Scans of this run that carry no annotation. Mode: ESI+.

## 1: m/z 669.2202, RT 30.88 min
271.1950:154 295.2913:386 311.0738:265 467.5421:163 495.2440:171 550.6024:245 571.7377:181 587.3698:175 607.1074:117 609.2646:130 611.3017:218 624.5810:120 625.5314:129 631.3333:225 633.2192:122 650.1978:143 651.5353:999 652.3738:917

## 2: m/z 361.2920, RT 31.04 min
123.1618:47 137.0728:51 176.2088:64 203.1872:47 210.1253:47 228.2593:50 229.2240:54 233.1591:58 235.8070:56 237.2166:60 242.2734:66 266.2971:49 294.3082:97 301.1558:59 312.3188:67 316.0683:46 343.3201:999 344.3011:658

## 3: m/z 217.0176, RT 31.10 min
88.9956:33 111.1110:169 113.9972:79 115.0198:98 119.0960:39 128.9267:42 129.9842:89 132.8898:77 147.1414:120 155.0313:931 156.1259:69 157.1206:473 161.1054:89 173.0546:591 174.9436:145 189.1368:116 199.0365:999 207.7534:42

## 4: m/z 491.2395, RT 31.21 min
164.9207:37 184.9855:63 206.9765:83 208.9840:39 223.9778:79 224.9787:999 487.2084:117 489.2235:350 491.2397:680

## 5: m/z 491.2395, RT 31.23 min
142.8346:83 164.8521:120 169.0288:86 185.1180:80 206.9377:334 225.2302:67 371.2196:66 429.4319:80 431.4417:235 433.4224:181 434.4632:144 435.2812:300 447.3950:100 449.3149:65 473.5020:999 474.4265:120 483.3149:92 489.3536:529

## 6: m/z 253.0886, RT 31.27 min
59.0658:176 127.1336:128 137.1189:96 139.1201:100 150.9961:70 169.1186:68 178.9818:78 189.1926:92 193.0278:512 194.0597:65 195.0995:329 196.1865:62 197.2067:123 207.2484:166 211.0561:456 217.2144:268 235.2278:999 236.1465:276

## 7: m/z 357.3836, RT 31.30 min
128.0171:356 156.9621:400 161.1141:414 193.2391:360 209.0810:383 287.0074:467 297.2445:346 316.8543:999 337.0258:462

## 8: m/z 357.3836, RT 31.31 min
179.1256:178 199.1420:193 209.0983:245 227.2678:177 245.1446:188 253.0464:258 255.2315:204 268.1797:193 269.0645:398 275.0692:201 294.2889:180 297.1904:213 298.7260:296 302.2785:196 315.3490:360 339.3345:999 340.2373:654 341.1008:749

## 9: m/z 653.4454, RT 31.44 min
185.0328:154 316.3533:292 369.1703:999 370.2385:287 387.3812:116 415.1154:116 463.4931:150 541.2996:112 555.5140:263 593.5215:150 595.6932:277 597.3651:855 598.4128:208 601.9351:153 609.3476:395 618.6724:151 635.4319:610 636.5101:678

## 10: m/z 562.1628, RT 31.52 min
361.2916:224 362.3265:103 421.6508:83 445.3582:45 461.3554:72 477.4527:64 488.2451:142 499.3802:57 500.5200:59 501.4637:62 502.4001:154 503.5592:65 504.3117:165 516.5446:303 517.4520:588 543.5379:298 544.4715:999 545.1622:45

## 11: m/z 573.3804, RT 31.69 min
267.0923:151 291.2318:108 299.1529:97 300.1350:156 369.2911:121 403.4206:101 426.3597:106 488.1907:129 508.9579:128 513.4991:294 515.3257:344 516.1136:164 528.3326:95 529.4142:143 555.5065:999 556.4022:834 564.3962:130 565.2634:167

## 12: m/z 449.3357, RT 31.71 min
214.2131:548 299.9037:600 328.8340:999 385.4275:569

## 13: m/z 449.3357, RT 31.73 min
165.0381:79 261.3072:78 306.1221:64 321.1968:60 361.4281:131 387.3970:96 389.3251:187 390.1195:72 391.4135:159 392.8110:155 404.3090:150 405.3414:138 415.7382:64 417.1967:99 430.8334:63 431.4604:999 432.3694:356 433.1524:68

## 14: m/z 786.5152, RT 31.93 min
183.9657:999 433.5133:32 481.2945:37 502.4133:32 504.2926:39 509.3123:32 520.4158:37 601.7556:167 663.4048:42 726.5770:85 727.5819:321 728.6911:109 730.5016:44 768.3514:269 769.6308:170

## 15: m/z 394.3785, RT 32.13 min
123.1123:53 149.0473:65 203.2200:48 204.1439:85 254.2665:58 261.2265:42 281.2416:47 321.0293:78 333.3029:78 335.3386:82 336.2284:59 337.2739:44 349.0745:53 353.4108:51 358.3725:72 359.4215:68 376.3017:506 377.3987:999

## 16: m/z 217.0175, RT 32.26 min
111.0606:107 115.0540:81 129.0175:68 130.0229:36 132.9374:60 142.9789:72 147.1130:42 155.0751:999 156.0357:58 157.0952:556 173.0051:841 173.9929:32 175.0371:117 189.1787:77 199.0639:895 199.8890:63 215.0087:35

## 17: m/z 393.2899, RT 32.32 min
109.1008:37 128.9542:43 149.0232:999 150.0266:933 151.0281:406 167.0331:63 168.0376:78 169.0380:37 219.1735:51 335.3290:44

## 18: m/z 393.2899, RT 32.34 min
113.1080:332 114.0643:156 115.0519:47 149.0004:808 149.9477:687 150.9929:419 167.0005:181 168.0762:92 169.1170:98 263.1889:91 279.2315:174 280.1695:719 281.1572:999 333.3099:53 335.4080:96 375.3559:215 376.3597:74

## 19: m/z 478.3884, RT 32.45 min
149.0240:68 209.1128:105 250.2998:64 286.3428:80 327.9452:78 329.3925:88 361.2851:114 391.4132:180 392.8811:92 393.9480:125 396.3940:125 419.0534:84 433.4318:70 434.4113:88 460.3655:566 461.3743:655 462.3803:64 478.3936:999

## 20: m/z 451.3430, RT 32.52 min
123.1248:54 169.1375:60 179.0610:87 244.8942:72 333.2498:204 337.2176:53 377.3460:56 391.3038:256 393.1580:46 395.2909:63 407.3414:141 408.0936:51 409.7056:68 415.4196:203 433.4271:999 434.3786:100 435.3158:57 442.5047:52

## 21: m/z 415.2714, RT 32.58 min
171.0048:22 172.0081:12 189.0161:35 190.0191:26 191.0191:8 301.1406:99 302.1440:249 303.1467:126 415.2717:999

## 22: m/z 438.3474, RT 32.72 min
378.3484:51 383.3456:66 392.3782:234 393.3623:999 420.4259:312 421.3954:336 423.7366:30

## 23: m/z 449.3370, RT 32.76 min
123.1479:102 246.8562:79 269.2241:68 279.2588:76 281.0907:72 289.1419:99 291.2639:81 330.2643:89 364.2691:77 365.1985:120 386.2036:75 389.2757:364 391.3199:117 393.2727:71 406.3518:75 414.4596:79 431.4439:999 432.3496:265

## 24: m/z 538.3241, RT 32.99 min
167.8825:295 283.0417:32 453.1117:48 454.1261:33 477.3442:999 478.3245:109 479.4131:31 480.5068:36 495.2374:31 505.1975:116 520.5021:176 521.2832:313 522.2886:42

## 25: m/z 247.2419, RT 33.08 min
80.9546:145 95.0381:149 107.1415:65 108.9268:111 121.1194:558 124.0387:92 135.0276:738 136.0749:58 137.1697:226 149.0863:999 151.1183:81 164.1503:76 165.1281:184 177.0796:352 191.2164:343 205.1345:213 225.2401:41 229.2870:429

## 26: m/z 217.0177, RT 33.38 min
109.1170:47 111.0716:96 114.1518:34 129.0116:93 130.0379:89 147.1469:56 155.0633:719 157.0428:473 157.8193:46 161.1500:62 173.0918:999 175.0376:137 189.1535:30 199.2081:807 200.1176:35

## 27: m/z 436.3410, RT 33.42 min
350.9777:33 390.6795:101 391.3048:999 418.3622:127 419.3087:57

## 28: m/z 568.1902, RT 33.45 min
371.1150:517 507.4994:59 508.5170:32 519.1382:999 533.5492:43 550.5892:179 551.5868:79

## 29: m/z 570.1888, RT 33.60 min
235.2543:65 371.2080:160 373.0285:277 408.3915:58 485.1689:183 489.2205:103 509.4410:662 513.3541:83 521.2283:999 527.4300:171 532.0679:54 535.3181:141 541.4354:55 551.4800:111 552.5550:325 553.5098:320 556.5950:63 561.2026:148

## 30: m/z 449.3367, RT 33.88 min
123.1308:65 222.0958:56 237.1719:133 354.2081:80 364.0744:71 381.4323:61 389.2995:272 390.0931:86 391.1712:147 392.3121:71 393.2380:98 395.4824:67 403.3807:76 405.2234:92 405.9265:91 431.3759:999 432.4591:266 433.1617:58

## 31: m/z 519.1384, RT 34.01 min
183.1059:35 221.1770:36 263.0364:33 281.0485:378 299.0561:100 434.1500:39 434.8712:42 457.9558:44 459.4106:56 461.3941:45 463.2768:38 476.3232:42 501.3784:601 503.1291:999 511.2341:39

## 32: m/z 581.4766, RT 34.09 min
185.0702:128 469.3909:999 470.4398:115 523.4656:68 525.3260:190 526.3209:97 563.5832:33 564.6503:43

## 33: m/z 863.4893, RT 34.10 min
283.0185:229 443.2516:64 581.4780:73 603.4589:999 621.4680:151 863.4852:805

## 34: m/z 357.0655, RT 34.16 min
128.9541:17 131.0852:15 142.8129:15 172.2241:13 233.2870:17 266.9996:45 267.9995:19 268.9953:133 270.7182:15 285.0081:64 286.0098:32 287.0065:249 316.8600:21 338.3405:49 339.3440:35 347.7068:12 357.0670:999

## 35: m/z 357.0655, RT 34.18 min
166.0661:49 185.1481:53 225.1434:74 267.0210:192 268.2081:182 268.9758:999 270.0095:71 283.3257:61 285.0489:95 287.0130:242 296.2910:58 299.2235:48 311.1900:122 312.2410:143 315.3263:93 329.3573:82 339.3265:482 340.1573:97

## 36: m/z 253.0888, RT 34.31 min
111.1372:123 123.1221:105 128.8590:103 139.1080:67 151.0854:153 155.0707:62 169.0042:71 175.0773:77 177.0869:94 193.1252:323 195.0302:155 207.2305:267 211.0013:708 217.1789:179 225.2147:77 235.1721:999 236.2185:239 247.1529:54

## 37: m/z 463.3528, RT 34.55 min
128.9533:999 131.9526:519 167.8234:437 184.0723:799 298.2832:446 396.0080:440 445.3994:512

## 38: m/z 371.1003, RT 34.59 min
111.0675:38 128.9785:162 147.0645:185 195.1710:90 223.1166:54 241.2840:88 259.2200:680 288.8094:73 294.0275:31 329.1499:327 352.3839:37 353.3652:346 354.3914:59 355.2492:999 362.2680:35

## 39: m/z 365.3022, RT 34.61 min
111.1528:65 133.1494:56 155.0826:46 191.1214:49 229.2383:46 238.1785:57 245.0622:70 247.2162:54 251.3095:62 279.3405:46 303.2938:49 305.1729:219 306.9778:123 319.3760:44 323.0713:60 330.2327:146 347.3637:999 348.3474:147

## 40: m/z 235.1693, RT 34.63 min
109.0940:75 120.9457:73 123.0784:63 128.9691:74 135.0895:61 137.0520:84 139.1178:114 151.1336:139 161.1221:188 174.2025:75 175.0464:69 177.0263:96 179.1133:721 189.1021:165 192.9991:928 199.1363:101 207.0764:65 217.1001:999

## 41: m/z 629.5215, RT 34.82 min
363.2737:17 431.3361:178 461.3341:24 475.3983:79 487.3983:23 517.3967:344 543.4606:66 557.4774:12 614.4972:16 629.5215:999

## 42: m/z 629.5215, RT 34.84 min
364.3030:33 431.3712:199 461.3713:41 475.4705:49 487.4482:69 517.4542:999 518.4866:70 543.4924:155

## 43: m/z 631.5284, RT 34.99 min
431.3382:10 432.3388:37 433.3412:30 463.3394:6 475.4034:7 476.4018:16 477.4043:9 517.3972:18 518.3996:111 519.4021:131 544.4659:16 545.4649:26 558.4783:5 616.5080:10 631.5274:999

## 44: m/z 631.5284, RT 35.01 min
365.3864:38 431.4368:34 432.4219:126 433.4086:151 462.4238:32 463.4825:36 476.5465:56 477.5818:40 489.5926:68 517.5010:79 518.4551:586 519.4649:999 520.5626:53 544.4818:73 545.5571:175 613.5499:36

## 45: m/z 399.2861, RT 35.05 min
99.0447:30 118.0518:27 127.9557:32 128.9532:83 129.0531:44 173.0982:30 181.1366:27 199.0723:197 219.1335:33 234.2014:38 247.2437:35 340.8835:55 381.3165:191 399.2889:999

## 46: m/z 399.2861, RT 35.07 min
128.9036:62 173.0978:56 199.0718:190 229.1790:44 247.3092:54 255.1104:304 269.1842:47 273.2594:67 287.2106:51 299.1083:999 329.3341:71 337.3734:178 339.2591:92 353.4308:93 355.2441:44 363.3056:81 381.3188:794 382.2334:95

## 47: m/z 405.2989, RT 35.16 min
85.0352:361 98.9998:396 113.1265:294 127.0898:635 140.9814:564 148.9475:415 233.1518:114 247.0219:999 261.0532:500 265.1332:263 275.1249:647 279.1671:203 289.0627:912 293.1186:127 307.2193:102 345.1805:100 361.2117:87 387.2955:602

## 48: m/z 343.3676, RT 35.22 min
110.0194:264 152.9963:486 162.0795:339 163.0897:372 173.1049:205 189.0981:322 202.1891:289 219.2520:415 243.0593:273 247.2834:178 255.1886:526 273.1289:527 283.9409:223 285.0045:701 286.2081:186 307.9845:314 326.1308:999 327.1771:294

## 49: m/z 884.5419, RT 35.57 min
283.2903:972 535.4902:162 548.4072:226 580.3867:149 624.7701:257 625.7073:169 661.6827:201 681.6341:160 718.1478:196 765.4210:269 797.6573:999 798.9969:300 824.6085:245 825.6527:261 826.8505:148 848.9230:192 865.9464:159 867.7374:305

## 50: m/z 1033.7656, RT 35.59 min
585.0425:308 649.3820:999 732.5576:310 738.3727:372 758.1249:323 837.6403:338 889.5386:332 911.7971:209 912.4669:211 913.7568:662 914.5135:284 949.0602:223 974.4252:187 975.5666:198 979.7261:404 997.8478:497 998.8423:537 1015.7813:533

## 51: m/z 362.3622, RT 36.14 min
93.0864:54 123.0852:42 146.9281:47 161.0925:49 167.1596:109 177.2157:71 201.1393:178 236.2676:72 250.1641:44 289.3471:82 302.2598:176 306.0749:80 317.3150:52 318.2155:80 326.1618:74 327.1864:80 344.2099:412 345.2989:999

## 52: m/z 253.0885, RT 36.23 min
58.9987:114 95.1108:48 97.0758:55 123.1522:104 124.9971:58 138.0918:48 165.1243:46 168.9072:84 175.0961:55 177.0081:45 189.1221:81 192.9494:333 195.0729:275 197.1857:48 209.1269:46 211.0563:430 235.1877:999 236.2320:76

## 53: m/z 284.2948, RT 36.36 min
111.0065:12 129.0380:14 185.1659:14 195.1813:10 200.2171:19 224.2081:21 227.2120:23 229.2298:11 239.1853:10 249.2438:167 266.1769:61 267.2252:314 268.3060:22 284.2917:999

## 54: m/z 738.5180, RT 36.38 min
184.0124:999 185.0604:262 186.0575:147 597.5493:45 653.3915:46 678.4625:35 720.6325:66

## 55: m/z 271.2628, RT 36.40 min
71.0429:487 85.0546:324 89.0570:486 103.0825:999 117.0955:453 139.0610:394 144.9754:291 149.1028:340 163.1055:350 173.1384:650 181.1836:294 187.0418:950 201.1724:834 215.1412:866 229.1989:335 251.2283:288 253.2274:725 254.1523:311

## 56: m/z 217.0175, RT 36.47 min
83.0510:43 91.0839:34 110.9621:42 129.9423:118 147.1167:30 154.9982:912 157.0794:619 158.1605:34 159.0610:39 173.0484:522 174.1765:65 175.0521:79 175.9512:89 189.0477:105 199.0346:999

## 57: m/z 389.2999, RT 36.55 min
135.0535:15 150.1738:9 183.0024:8 207.1598:15 266.0869:10 303.2130:10 305.0143:18 306.1997:13 329.1945:18 330.9801:20 333.2571:16 343.3239:9 345.2726:13 371.3108:103 372.3401:52 380.3838:8 387.3803:10 389.3008:999

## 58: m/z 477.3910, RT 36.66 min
151.1409:42 165.1653:44 318.1918:49 366.3417:66 391.9799:54 393.1030:82 405.4643:51 416.0959:53 417.3986:85 418.2920:62 419.4606:117 420.3738:68 421.4034:51 432.8169:59 436.3065:44 459.3934:999 460.3591:563 468.9833:87

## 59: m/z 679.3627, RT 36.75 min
184.1137:143 445.7985:112 526.4508:108 552.5215:109 555.3056:93 558.5798:80 559.2867:101 561.3715:82 577.6263:115 591.3170:106 594.4680:245 598.4452:82 619.3599:85 621.4607:124 647.7105:106 649.4797:120 661.5165:999 662.5107:436

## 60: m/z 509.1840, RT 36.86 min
223.0656:117 279.1259:82 397.1476:44 453.1814:999 453.7950:32

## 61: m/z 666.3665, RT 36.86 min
223.0520:39 271.2057:59 279.1144:80 335.1772:93 433.1542:57 453.1229:79 509.1854:393 565.2481:134 621.3098:999

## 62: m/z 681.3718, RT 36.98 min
184.0485:89 621.3935:999 622.3987:347 663.4229:76

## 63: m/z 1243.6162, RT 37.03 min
433.1153:38 621.3798:655 622.3755:999 623.3613:720

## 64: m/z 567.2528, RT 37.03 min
215.1430:246 216.1461:264 223.0520:568 224.0551:577 225.0575:238 271.2061:236 272.2088:346 273.2122:277 279.1141:340 280.1175:379 281.1206:237 377.0916:286 378.0946:357 454.1249:374 455.1282:588 510.1885:311 511.1913:999 567.2540:575

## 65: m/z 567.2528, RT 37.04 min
271.2455:32 272.2288:39 273.2071:37 335.2104:37 336.2046:75 337.1981:79 455.2133:39 510.2906:295 511.2788:999

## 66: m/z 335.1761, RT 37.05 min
204.9439:41 213.0881:54 215.1321:60 222.9415:199 243.1114:405 271.1218:242 277.1427:101 279.0689:999 281.0621:67 317.2801:39

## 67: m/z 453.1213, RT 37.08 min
223.0216:260 279.1075:77 397.1167:999

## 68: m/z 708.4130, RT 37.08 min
124.0956:37 139.9710:35 184.0732:999 185.0769:121 257.8511:35 264.9310:38 421.7878:43 509.1768:65 522.7003:35 605.6423:34 621.3115:114 654.9811:35

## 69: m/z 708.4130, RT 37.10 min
184.0466:553 184.9448:120 353.3233:36 392.4033:30 470.6901:47 567.6566:79 621.3691:999 622.5527:80 647.4581:45 648.4373:67 662.7901:30 663.4469:33 673.3161:79 690.6035:205 691.5610:53 699.4824:55

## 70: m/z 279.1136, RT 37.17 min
159.0475:45 187.0801:83 193.0230:47 197.0919:35 205.0488:178 215.1120:387 221.0938:33 223.0278:999 261.1777:59

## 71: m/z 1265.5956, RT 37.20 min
643.3829:555 644.3825:999 645.3703:596

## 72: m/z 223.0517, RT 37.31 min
141.0455:107 143.1354:74 157.0261:53 159.1125:462 165.0900:34 182.9914:91 205.0132:999 207.0298:68

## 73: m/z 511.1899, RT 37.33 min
223.0075:91 224.0104:81 225.0050:35 279.1107:44 280.0846:60 281.0843:37 399.1001:31 453.1709:102 454.1895:682 455.1582:999

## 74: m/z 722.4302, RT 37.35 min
184.1219:651 185.0273:132 364.2929:122 468.4343:479 496.5032:248 582.5057:187 621.3613:255 622.4037:373 623.4399:691 624.6607:157 637.2396:113 660.5914:130 661.7095:212 666.4782:147 681.3879:119 703.6119:221 704.5229:292 705.5851:999

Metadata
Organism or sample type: Homo sapiens
Mass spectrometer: LTQ Orbitrap Velos
Method: lipidomics, positive mode
Treatment: MERS-CoV delta16 mutant infection
Time: 3 hours
Material: Calu-3 2B4 cells
Title: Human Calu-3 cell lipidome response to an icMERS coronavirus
